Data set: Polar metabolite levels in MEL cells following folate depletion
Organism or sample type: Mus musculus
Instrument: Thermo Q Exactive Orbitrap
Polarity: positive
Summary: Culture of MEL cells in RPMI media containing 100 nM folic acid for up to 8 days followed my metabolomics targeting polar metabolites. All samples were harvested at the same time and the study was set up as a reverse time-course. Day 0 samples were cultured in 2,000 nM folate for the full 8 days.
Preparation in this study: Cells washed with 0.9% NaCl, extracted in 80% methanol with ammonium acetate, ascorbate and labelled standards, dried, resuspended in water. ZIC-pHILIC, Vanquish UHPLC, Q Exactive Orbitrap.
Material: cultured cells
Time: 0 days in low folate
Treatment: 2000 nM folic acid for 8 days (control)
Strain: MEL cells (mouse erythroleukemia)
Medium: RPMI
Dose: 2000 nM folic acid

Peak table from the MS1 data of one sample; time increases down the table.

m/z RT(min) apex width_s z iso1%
457.125 9.01 5.9e5 6 - -
344.072 9.01 5.7e5 9 - -
469.197 9.01 4.7e5 6 - -
522.202 9.01 4.5e5 7 - -
549.135 9.01 3.4e5 5 - -
343.075 9.01 2.8e5 5 - -
494.101 9.01 2.2e5 5 - -
83.060 9.05 4.4e5 16 - -
132.072 9.05 3.5e5 9 - -
468.140 9.05 2.6e5 3 - -
420.331 9.05 2.3e5 8 - -
258.165 9.05 1.8e5 6 - -
113.107 9.09 4.2e5 25 - -
230.095 9.09 3.0e5 11 - -
279.158 9.09 2.8e5 25 - -
320.114 9.09 2.7e5 6 - -
234.076 9.09 2.5e5 14 - -
245.233 9.09 2.3e5 11 - -
427.389 9.09 1.7e5 3 - -
263.145 9.09 1.6e5 17 - -
350.120 9.09 1.2e5 11 - -
423.731 9.09 1.1e5 5 - -
203.052 9.13 6.2e5 11 - -
232.042 9.13 5.7e5 11 - -
89.107 9.13 3.1e5 16 - -
72.081 9.13 2.1e5 11 - -
102.128 9.13 1.8e5 34 - -
186.149 9.13 1.6e5 14 - -
309.129 9.13 1.3e5 9 - -
732.551 9.13 1.3e5 11 - -
364.702 9.13 1.3e5 9 - -
297.092 9.13 1.2e5 9 - -
400.254 9.13 1.0e5 9 - -
97.028 9.13 1.0e5 11 - -
348.575 9.13 9.6e4 5 - -
394.352 9.13 9.1e4 5 - -
340.152 9.13 9.0e4 7 - -
482.405 9.13 8.9e4 16 - -
428.274 9.13 8.2e4 14 - -
311.185 9.13 8.0e4 5 - -
391.101 9.13 7.1e4 9 - -
254.995 9.13 6.5e4 9 - -
429.158 9.13 6.5e4 7 - -
302.070 9.15 2.4e5 13 - -
353.120 9.15 1.2e5 16 - -
399.186 9.15 1.0e5 11 - -
349.117 9.17 7.0e5 22 - -
214.032 9.17 6.3e5 11 - -
376.128 9.17 6.0e5 13 1 10
276.195 9.17 5.7e5 19 - -
377.202 9.17 5.5e5 8 1 16
206.048 9.17 5.4e5 9 - -
194.084 9.17 4.2e5 23 - -
190.107 9.17 4.1e5 27 - -
378.150 9.17 3.4e5 15 - -
158.165 9.17 3.1e5 18 - -
284.196 9.17 3.1e5 14 - -
194.117 9.17 2.7e5 23 - -
253.103 9.17 2.7e5 11 - -
73.789 9.17 2.7e5 7 - -
244.190 9.17 2.3e5 16 - -
184.181 9.17 2.1e5 23 - -
307.026 9.17 1.7e5 9 - -
180.086 9.17 1.7e5 11 - -
342.072 9.17 1.6e5 7 - -
469.069 9.17 1.3e5 11 - -
252.143 9.17 1.1e5 16 - -
433.330 9.17 1.1e5 39 - -
431.383 9.17 1.1e5 16 - -
125.071 9.17 1.0e5 9 - -
361.135 9.17 1.0e5 9 - -
335.094 9.17 9.5e4 11 - -
346.124 9.17 9.1e4 14 - -
327.128 9.17 8.9e4 5 - -
460.268 9.17 7.2e4 11 - -
323.108 9.17 7.1e4 7 - -
296.020 9.17 7.0e4 9 - -
386.146 9.17 6.7e4 9 - -
385.725 9.17 6.5e4 11 - -
302.232 9.17 6.4e4 5 - -
460.239 9.17 6.4e4 7 - -
370.051 9.18 4.9e5 10 1 12
426.047 9.18 3.1e5 10 - -
428.083 9.18 1.1e5 7 - -
427.099 9.18 7.2e4 7 - -
320.090 9.20 6.8e5 14 1 14
171.149 9.20 4.3e5 50 - -
170.057 9.20 4.2e5 11 - -
172.133 9.20 3.3e5 23 - -
694.125 9.20 3.3e5 18 - -
383.399 9.20 3.1e5 8 1 28
226.180 9.20 2.4e5 18 - -
158.154 9.20 2.1e5 20 - -
273.253 9.20 2.0e5 12 - -
470.260 9.20 1.9e5 10 1 32
284.079 9.20 1.6e5 14 - -
364.134 9.20 1.4e5 14 - -
465.105 9.20 1.3e5 10 - -
348.047 9.20 1.1e5 7 - -
168.138 9.20 1.1e5 11 - -
258.168 9.20 1.1e5 7 - -
214.099 9.20 1.0e5 9 - -
116.053 9.20 1.0e5 9 - -
266.114 9.20 9.9e4 7 - -
197.103 9.20 9.1e4 9 - -
432.237 9.20 9.0e4 9 - -
297.057 9.20 8.0e4 7 - -
314.033 9.20 6.9e4 9 - -
289.247 9.20 6.5e4 9 - -
441.566 9.20 6.2e4 7 - -
330.139 9.22 1.6e5 20 - -
136.062 9.24 8.2e5 45 - -
97.991 9.24 5.4e5 20 - -
235.634 9.24 4.7e5 14 2 30
130.043 9.24 3.5e5 16 - -
128.107 9.24 3.4e5 18 - -
123.040 9.24 3.0e5 18 - -
190.034 9.24 2.9e5 25 - -
172.115 9.24 2.7e5 36 - -
214.180 9.24 2.2e5 20 - -
339.263 9.24 1.4e5 14 - -
156.029 9.24 1.4e5 11 - -
384.548 9.24 1.3e5 9 - -
182.165 9.24 1.2e5 11 - -
333.085 9.24 1.1e5 16 - -
277.198 9.24 1.0e5 17 - -
304.161 9.24 9.6e4 14 - -
344.206 9.24 9.1e4 14 - -
313.175 9.24 8.7e4 9 - -
272.113 9.24 8.3e4 14 - -
356.279 9.24 7.9e4 9 - -
367.149 9.24 7.1e4 7 - -
343.295 9.24 7.1e4 9 - -
279.093 9.24 6.6e4 9 - -
542.068 9.26 7.8e5 13 - -
445.742 9.26 7.1e4 5 - -
265.111 9.28 7.3e5 15 - -
202.180 9.28 4.5e5 25 - -
358.163 9.28 4.2e5 7 - -
296.043 9.28 4.0e5 18 - -
130.159 9.28 3.8e5 32 - -
119.089 9.28 3.3e5 23 - -
664.173 9.28 3.2e5 9 - -
189.123 9.28 3.1e5 14 - -
428.036 9.28 3.0e5 10 - -
768.088 9.28 2.6e5 9 - -
88.076 9.28 2.6e5 20 - -
233.113 9.28 2.0e5 11 - -
191.040 9.28 2.0e5 9 - -
124.087 9.28 2.0e5 14 - -
139.050 9.28 1.9e5 14 - -
239.149 9.28 1.9e5 16 - -
524.057 9.28 1.9e5 9 - -
690.110 9.28 1.9e5 9 - -
708.078 9.28 1.9e5 9 - -
139.018 9.28 1.6e5 16 - -
351.534 9.28 1.5e5 7 - -
462.181 9.28 1.5e5 7 - -
313.143 9.28 1.4e5 23 - -
314.053 9.28 1.2e5 17 - -
341.100 9.28 1.0e5 11 - -
300.201 9.28 9.7e4 9 - -
330.264 9.28 9.0e4 7 - -
277.180 9.28 8.2e4 7 - -
444.308 9.28 7.9e4 7 - -
409.182 9.28 7.7e4 14 - -
315.114 9.28 7.6e4 5 - -
311.269 9.28 7.5e4 11 - -
285.083 9.28 7.1e4 5 - -
250.171 9.28 7.0e4 9 - -
400.242 9.28 6.6e4 7 - -
278.032 9.32 7.8e5 16 1 11
147.065 9.32 4.9e5 16 - -
374.130 9.32 4.7e5 11 1 14
560.078 9.32 3.8e5 11 - -
226.049 9.32 3.7e5 9 - -
283.067 9.32 3.7e5 10 1 3
73.901 9.32 3.3e5 11 - -
442.127 9.32 3.0e5 6 - -
300.644 9.32 2.7e5 8 - -
114.091 9.32 2.6e5 27 - -
385.171 9.32 2.4e5 16 - -
336.139 9.32 2.3e5 6 - -
272.171 9.32 1.9e5 9 - -
415.041 9.32 1.7e5 14 - -
247.092 9.32 1.6e5 9 - -
265.139 9.32 1.5e5 8 - -
297.084 9.32 1.4e5 8 - -
282.040 9.32 1.4e5 10 - -
387.152 9.32 1.3e5 11 - -
543.071 9.32 1.3e5 14 - -
389.166 9.32 1.1e5 11 - -
358.979 9.32 1.1e5 7 - -
365.087 9.32 1.1e5 7 - -
393.290 9.32 9.9e4 18 - -
441.131 9.32 9.8e4 7 - -
254.175 9.32 9.6e4 5 - -
228.232 9.32 8.9e4 9 - -
313.069 9.32 8.9e4 7 - -
360.977 9.32 7.9e4 7 - -
354.336 9.32 7.5e4 5 - -
388.253 9.32 7.2e4 7 - -
366.064 9.32 6.9e4 9 - -
424.570 9.32 6.8e4 7 - -
260.022 9.32 6.1e4 7 - -
298.039 9.34 7.2e5 8 - -
348.139 9.34 2.3e5 14 1 6
331.092 9.34 9.3e4 11 - -
130.044 9.36 8.5e5 14 - -
256.012 9.36 6.3e5 9 - -
147.136 9.36 5.3e5 16 - -
171.076 9.36 4.6e5 18 - -
281.061 9.36 4.2e5 14 1 21
439.550 9.36 3.4e5 11 2 32
130.089 9.36 3.2e5 16 - -
185.032 9.36 3.2e5 16 - -
151.048 9.36 3.0e5 9 - -
297.039 9.36 2.8e5 9 - -
293.145 9.36 2.8e5 9 - -
848.131 9.36 2.8e5 11 - -
345.077 9.36 2.1e5 7 - -
188.001 9.36 2.1e5 11 - -
130.099 9.36 1.9e5 11 - -
112.039 9.36 1.9e5 11 - -
537.087 9.36 1.8e5 7 - -
193.053 9.36 1.5e5 20 - -
315.127 9.36 1.4e5 7 - -
263.002 9.36 1.4e5 7 - -
390.096 9.36 9.6e4 7 - -
359.103 9.36 9.5e4 7 - -
376.067 9.36 8.9e4 7 - -
432.279 9.36 8.6e4 7 - -
295.101 9.36 8.4e4 7 - -
471.104 9.36 8.3e4 7 - -
507.126 9.39 3.9e5 8 1 38
389.177 9.39 2.9e5 12 1 6
527.566 9.39 2.7e5 10 2 54
406.114 9.39 2.3e5 9 - -
110.027 9.39 2.0e5 11 - -
75.031 9.39 1.5e5 9 - -
417.039 9.39 1.3e5 9 - -
438.378 9.39 1.2e5 9 - -
396.987 9.39 1.1e5 7 - -
477.163 9.39 1.1e5 7 - -
432.064 9.39 1.0e5 7 - -
410.072 9.39 1.0e5 7 - -
295.059 9.39 9.5e4 7 - -
395.010 9.39 9.1e4 11 - -
347.065 9.39 9.0e4 7 - -
532.383 9.39 8.3e4 20 - -
429.136 9.39 8.2e4 9 - -
386.175 9.39 8.1e4 11 - -
270.988 9.39 7.4e4 5 - -
379.086 9.41 4.9e5 28 1 31
147.066 9.43 7.6e5 16 - -
394.078 9.43 5.9e5 18 1 20
130.056 9.43 5.3e5 14 - -
318.025 9.43 4.2e5 8 - -
323.144 9.43 4.2e5 13 - -
566.041 9.43 3.3e5 18 - -
126.022 9.43 2.7e5 16 - -
147.057 9.43 2.3e5 9 - -
130.000 9.43 2.0e5 14 - -
420.318 9.43 1.9e5 11 - -
195.122 9.43 1.8e5 39 - -
440.133 9.43 1.8e5 16 - -
442.088 9.43 1.4e5 11 - -
531.061 9.43 1.3e5 7 2 57
506.129 9.43 1.3e5 7 - -
495.100 9.43 1.3e5 11 - -
536.165 9.43 1.2e5 9 - -
325.112 9.43 1.0e5 5 - -
384.077 9.43 9.4e4 14 - -
297.107 9.43 8.5e4 7 - -
455.564 9.43 8.3e4 9 2 92
250.047 9.47 5.7e5 10 - -
85.028 9.47 4.7e5 25 - -
292.141 9.47 4.7e5 5 - -
207.061 9.47 4.7e5 23 - -
377.028 9.47 3.7e5 22 - -
351.055 9.47 3.5e5 17 1 5
697.144 9.47 3.3e5 11 - -
232.042 9.47 3.2e5 14 - -
365.105 9.47 3.0e5 9 - -
416.067 9.47 2.6e5 15 - -
393.081 9.47 1.7e5 11 - -
285.031 9.47 1.7e5 16 - -
363.061 9.47 1.5e5 16 - -
336.035 9.47 1.2e5 7 - -
461.015 9.47 1.2e5 7 - -
386.092 9.47 1.2e5 7 - -
283.059 9.47 1.2e5 7 - -
413.037 9.47 1.1e5 9 - -
286.025 9.47 1.1e5 5 - -
258.072 9.47 9.6e4 9 - -
479.033 9.47 9.5e4 9 - -
329.193 9.47 8.6e4 7 - -
399.034 9.47 8.4e4 7 - -
313.176 9.47 8.3e4 7 - -
391.046 9.47 7.2e4 7 - -
276.998 9.49 7.3e5 17 1 2
373.037 9.49 5.5e5 14 - -
233.076 9.51 8.4e5 11 - -
361.182 9.51 8.2e5 14 1 19
179.043 9.51 8.0e5 20 - -
399.012 9.51 5.7e5 17 - -
222.097 9.51 4.7e5 18 - -
483.109 9.51 4.3e5 11 1 24
255.058 9.51 4.2e5 8 - -
147.029 9.51 3.4e5 9 - -
365.129 9.51 3.3e5 8 - -
360.149 9.51 3.0e5 14 - -
304.113 9.51 2.7e5 6 - -
272.043 9.51 2.4e5 17 - -
545.091 9.51 1.8e5 11 1 44
344.052 9.51 1.7e5 9 - -
405.143 9.51 1.6e5 9 - -
430.064 9.51 1.6e5 17 - -
389.011 9.51 1.5e5 10 - -
509.069 9.51 1.2e5 7 - -
344.065 9.51 1.1e5 14 - -
333.085 9.51 1.0e5 9 - -
300.201 9.51 9.9e4 7 - -
396.093 9.51 7.7e4 11 - -
379.531 9.51 7.6e4 7 - -
333.050 9.51 7.3e4 7 - -
322.124 9.51 7.3e4 5 - -
311.123 9.51 6.9e4 7 - -
412.041 9.51 6.9e4 7 - -
271.032 9.51 6.7e4 7 - -
492.112 9.53 6.2e5 18 - -
365.011 9.53 1.2e5 10 - -
387.070 9.53 8.0e4 11 - -
190.071 9.54 7.0e5 14 - -
111.008 9.54 5.0e5 23 - -
266.087 9.54 3.4e5 11 - -
70.029 9.54 2.0e5 11 - -
115.039 9.54 1.8e5 11 - -
374.041 9.54 1.7e5 12 - -
419.187 9.54 1.5e5 9 - -
423.110 9.54 1.5e5 14 - -
395.140 9.54 1.1e5 9 - -
456.208 9.54 1.0e5 11 - -
396.027 9.54 9.8e4 7 - -
347.038 9.54 9.7e4 16 - -
464.555 9.54 8.9e4 6 - -
272.112 9.54 8.4e4 9 - -
507.093 9.54 8.1e4 11 - -
271.985 9.54 7.4e4 11 - -
417.068 9.54 6.5e4 5 - -
432.045 9.54 6.4e4 7 - -
471.045 9.56 7.3e4 7 - -
321.033 9.56 7.1e4 7 - -
133.067 9.58 8.4e5 11 - -
113.023 9.58 7.0e5 20 - -
237.006 9.58 4.4e5 20 - -
263.087 9.58 3.6e5 10 - -
743.084 9.58 3.1e5 18 - -
411.033 9.58 3.1e5 9 - -
133.020 9.58 3.1e5 9 - -
361.171 9.58 2.8e5 11 - -
412.137 9.58 2.7e5 6 - -
335.101 9.58 2.6e5 12 - -
377.038 9.58 2.6e5 15 - -
364.557 9.58 2.4e5 14 - -
553.061 9.58 1.9e5 11 - -
450.104 9.58 1.6e5 9 - -
276.039 9.58 1.5e5 6 - -
523.071 9.58 1.5e5 23 - -
379.655 9.58 1.2e5 11 - -
339.344 9.58 1.2e5 16 - -
400.015 9.58 1.1e5 7 - -
331.062 9.58 1.1e5 9 - -
368.049 9.58 1.1e5 9 - -
288.022 9.58 9.4e4 7 - -
380.030 9.58 9.3e4 7 - -
313.011 9.58 9.3e4 9 - -
415.026 9.58 9.1e4 7 - -
507.036 9.58 8.3e4 7 - -
378.032 9.58 8.2e4 5 - -
405.117 9.58 7.8e4 5 - -
297.108 9.58 7.4e4 5 - -
255.016 9.60 7.2e5 16 - -
435.019 9.60 2.8e5 18 - -
285.069 9.60 1.1e5 11 - -
376.038 9.62 7.1e5 17 2 37
425.044 9.62 6.6e5 18 1 16
468.046 9.62 3.1e5 7 - -
224.076 9.62 2.4e5 14 - -
583.161 9.62 1.7e5 9 - -
391.193 9.62 1.7e5 16 - -
464.053 9.62 1.3e5 14 - -
495.116 9.62 9.9e4 11 - -
286.025 9.62 9.5e4 7 - -
292.972 9.62 9.0e4 5 - -
279.686 9.62 8.5e4 14 - -
267.096 9.62 6.9e4 5 - -
307.946 9.64 4.8e5 8 - -
364.055 9.64 4.6e5 17 - -
333.175 9.64 1.8e5 14 - -
